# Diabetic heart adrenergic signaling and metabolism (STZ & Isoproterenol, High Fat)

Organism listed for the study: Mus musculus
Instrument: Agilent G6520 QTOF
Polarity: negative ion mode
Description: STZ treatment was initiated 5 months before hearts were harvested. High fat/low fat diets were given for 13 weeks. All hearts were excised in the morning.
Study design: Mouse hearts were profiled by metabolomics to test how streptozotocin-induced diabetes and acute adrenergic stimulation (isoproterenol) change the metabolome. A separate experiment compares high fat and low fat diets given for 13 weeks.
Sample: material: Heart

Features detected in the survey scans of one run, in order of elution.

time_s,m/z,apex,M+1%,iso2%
1166,350.867,9.9e2,-,-
1167,216.911,1.3e3,-,-
1167,335.906,9.5e2,-,-
1167,273.884,8.9e2,-,-
1168,259.924,1.1e3,-,-
1168,617.349,7.9e2,-,-
1168,278.155,7.5e2,-,-
1169,176.903,1.3e3,-,-
1169,828.997,7.5e2,-,-
1170,116.962,1.3e3,-,-
1170,257.924,1.3e3,-,-
1170,505.282,8.3e2,-,-
1170,828.991,8.0e2,-,-
1170,475.297,7.8e2,-,-
1170,314.907,7.6e2,-,-
1171,327.020,8.9e2,-,-
1171,491.271,8.0e2,-,-
1173,199.956,9.7e2,-,-
1173,337.900,9.6e2,-,-
1173,269.942,8.6e2,-,-
1173,404.232,8.5e2,-,-
1173,405.035,7.5e2,-,-
1174,197.959,1.5e3,-,-
1174,192.961,1.1e3,-,-
1175,88.990,1.0e3,-,-
1175,368.921,8.0e2,-,-
1175,530.325,7.6e2,-,-
1175,409.283,7.5e2,-,-
1176,581.369,1.3e3,-,-
1176,444.902,1.0e3,-,-
1176,138.940,7.9e2,-,-
1177,503.279,1.5e3,-,-
1177,959.975,1.3e3,-,-
1177,473.280,1.2e3,-,-
1177,146.029,8.1e2,-,-
1178,174.059,9.5e2,-,-
1178,444.243,9.3e2,-,-
1178,448.267,7.9e2,-,-
1179,257.925,1.6e3,-,-
1179,490.291,8.9e2,-,-
1179,504.301,7.3e2,-,-
1179,442.869,7.1e2,-,-
1179,297.823,7.0e2,-,-
1180,161.013,1.0e3,-,-
1180,477.276,9.0e2,-,-
1181,337.903,8.9e2,-,-
1181,465.245,8.5e2,-,-
1181,274.056,8.4e2,-,-
1181,345.091,8.0e2,-,-
1183,432.271,7.6e2,-,-
1183,327.026,7.2e2,-,-
1183,459.307,6.9e2,-,-
1184,200.987,1.3e3,-,-
1184,477.267,8.9e2,-,-
1185,958.241,7.9e2,-,-
1186,504.305,1.1e3,-,-
1186,150.981,8.2e2,-,-
1186,365.231,7.3e2,-,-
1187,349.067,1.2e3,-,-
1187,372.053,9.3e2,-,-
1187,120.039,7.7e2,-,-
1187,309.104,6.9e2,-,-
1188,426.008,1.6e3,-,-
1188,211.079,1.1e3,-,-
1188,657.968,1.1e3,-,-
1188,383.058,1.0e3,-,-
1188,731.077,8.9e2,-,-
1188,693.970,8.0e2,-,-
1188,150.983,7.6e2,-,-
1189,716.103,1.3e3,-,-
1189,419.986,1.3e3,-,-
1189,444.020,1.2e3,-,-
1189,195.907,1.1e3,-,-
1189,639.953,1.0e3,41,-
1189,510.000,9.7e2,-,-
1189,730.119,8.6e2,-,-
1189,737.085,8.4e2,-,-
1189,445.985,8.0e2,-,-
1189,753.079,7.9e2,-,-
1189,1062.159,7.3e2,-,-
1189,528.008,7.3e2,-,-
1189,432.021,7.2e2,-,-
1190,390.021,1.4e3,-,-
1190,444.026,9.2e2,-,-
1190,466.001,7.2e2,-,-
1192,116.930,1.1e3,-,-
1192,192.990,9.8e2,-,-
1192,211.075,6.9e2,-,-
1194,116.956,1.3e3,-,-
1195,423.278,1.2e3,-,-
1196,416.269,9.2e2,-,-
1196,490.291,8.6e2,-,-
1197,364.238,9.9e2,-,-
1198,253.020,8.7e2,-,-
1198,339.035,7.6e2,-,-
1198,479.261,7.2e2,-,-
1198,532.312,6.9e2,-,-
1199,325.023,1.7e3,22,-
1199,450.313,1.3e3,-,-
1199,345.089,8.5e2,-,-
1199,444.240,7.2e2,-,-
1200,136.893,7.9e2,-,-
1201,233.043,1.5e3,-,-
1201,337.898,9.4e2,-,-
1201,416.271,9.3e2,-,-
1201,347.210,7.3e2,-,-
1201,339.032,7.2e2,-,-
1202,257.926,1.4e3,-,-
1202,491.262,1.0e3,-,-
1203,275.107,9.0e2,-,-
1203,440.874,7.0e2,-,-
1204,488.286,1.5e3,-,-
1204,462.272,1.3e3,-,-
1204,290.907,1.1e3,-,-
1204,255.233,8.5e2,-,-
1204,235.924,8.2e2,-,-
1205,249.038,7.9e2,-,-
1205,330.920,7.3e2,-,-
1206,174.061,9.4e2,-,-
1206,327.018,8.1e2,-,-
1207,476.335,1.0e3,-,-
1207,958.235,8.3e2,-,-
1207,197.959,7.5e2,-,-
1207,297.824,7.4e2,-,-
1208,112.939,1.6e3,-,-
1208,260.920,9.8e2,-,-
1209,229.013,1.2e3,-,-
1210,505.275,1.0e3,-,-
1211,118.953,1.1e3,-,-
1211,501.267,9.2e2,-,-
1211,195.910,7.6e2,-,-
1212,78.961,9.6e2,-,-
1215,260.916,8.8e2,-,-
1215,235.920,8.6e2,-,-
1215,450.309,8.3e2,-,-
1216,473.273,1.3e3,-,-
1216,236.918,7.1e2,-,-
1218,530.317,9.1e2,-,-
1218,442.867,8.6e2,-,-
1218,531.281,7.5e2,-,-
1218,195.035,6.8e2,-,-
1219,294.890,1.5e3,-,-
1219,365.894,8.9e2,-,-
1219,617.349,8.0e2,-,-
1220,209.935,1.5e3,-,-
1220,504.298,8.5e2,-,-
1220,259.019,7.9e2,-,-
1221,229.011,1.1e3,-,-
1221,327.018,7.6e2,-,-
1221,529.287,7.3e2,-,-
1222,477.274,1.0e3,-,-
1222,450.316,9.7e2,-,-
1222,330.924,7.8e2,-,-
1222,230.918,7.8e2,-,-
1223,290.909,1.3e3,-,-
1223,515.283,7.4e2,-,-
1223,250.980,7.4e2,-,-
1224,259.022,8.2e2,-,-
1225,459.308,1.0e3,-,-
1225,270.900,9.3e2,-,-
1226,390.256,1.5e3,-,-
1226,419.274,7.4e2,-,-
1228,444.244,9.5e2,-,-
1228,339.035,7.6e2,-,-
1228,274.053,7.3e2,-,-
1230,488.286,1.3e3,-,-
1230,364.239,1.1e3,-,-
1230,297.824,9.2e2,-,-
1230,138.943,7.4e2,-,-
1231,476.334,9.4e2,-,-
1231,327.022,6.9e2,-,-
1233,314.906,1.1e3,-,-
1233,380.904,7.9e2,-,-
1234,268.902,1.7e3,-,-
1234,365.890,1.1e3,-,-
1234,491.268,8.6e2,-,-
1234,188.938,7.5e2,-,-
1235,337.900,1.4e3,-,-
1235,503.278,1.4e3,-,-
1235,283.265,7.6e2,-,-
1235,345.091,7.0e2,-,-
1236,311.906,1.4e3,-,-
1238,370.870,1.4e3,-,-
1238,435.284,1.3e3,-,-
1238,290.907,1.0e3,-,-
1238,235.923,1.0e3,-,-
1238,530.323,7.0e2,-,-
1238,513.295,6.8e2,-,-
1239,423.277,1.1e3,-,-
1240,330.921,8.6e2,-,-
1240,208.071,6.9e2,-,-
1241,275.107,7.8e2,-,-
1242,247.045,1.3e3,-,-
1242,364.239,8.1e2,-,-
1243,273.884,8.2e2,-,-
1245,432.265,8.7e2,-,-
1246,260.923,9.4e2,-,-
1247,211.002,1.4e3,-,-
1247,365.057,7.0e2,-,-
1248,443.995,1.2e3,-,-
